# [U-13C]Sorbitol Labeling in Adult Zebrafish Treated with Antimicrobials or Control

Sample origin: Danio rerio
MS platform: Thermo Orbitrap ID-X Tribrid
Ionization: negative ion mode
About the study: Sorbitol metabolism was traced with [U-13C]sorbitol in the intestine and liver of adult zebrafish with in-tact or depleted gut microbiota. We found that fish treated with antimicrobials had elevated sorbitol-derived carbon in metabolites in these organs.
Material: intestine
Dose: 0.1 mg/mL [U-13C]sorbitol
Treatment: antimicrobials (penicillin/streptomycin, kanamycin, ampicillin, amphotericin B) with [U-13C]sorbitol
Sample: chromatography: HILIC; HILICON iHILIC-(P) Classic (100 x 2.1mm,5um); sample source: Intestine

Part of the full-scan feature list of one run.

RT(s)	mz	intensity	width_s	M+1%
438	112.052	5.9e3	3	-
438	105.019	4.8e3	13	-
439	88.041	5.6e4	7	2
439	156.992	3.7e3	11	-
439	121.031	4.4e3	14	-
441	132.868	3.1e4	4	-
441	195.812	5.9e3	9	-
441	197.808	1.8e4	12	-
441	121.944	5.7e3	27	-
442	119.947	2.3e4	26	-
442	208.985	3.9e3	37	-
442	134.866	1.9e4	5	-
442	195.811	1.2e4	14	-
442	199.805	7.0e3	14	-
442	136.863	6.0e3	10	-
442	225.051	3.6e3	12	-
443	226.997	1.0e5	10	3
443	87.045	7.8e4	5	-
443	136.892	3.0e4	8	-
444	215.038	6.0e3	16	-
444	116.935	5.8e3	7	-
444	329.153	5.0e3	9	-
444	99.009	4.1e3	19	-
444	123.902	1.2e5	2	-
445	96.970	1.0e5	11	-
445	149.046	6.3e4	4	-
445	209.949	4.9e3	9	-
445	132.954	4.0e3	15	-
446	197.038	5.0e3	26	-
447	116.004	1.3e4	14	-
447	259.129	4.9e3	10	-
447	155.911	4.0e3	15	-
448	92.928	1.0e5	22	-
448	149.046	8.1e4	7	3
448	75.009	5.4e3	3	-
448	121.031	3.9e3	8	-
448	94.925	5.8e4	27	-
448	197.809	4.2e3	4	-
449	125.900	7.7e4	23	-
450	186.088	7.2e3	10	-
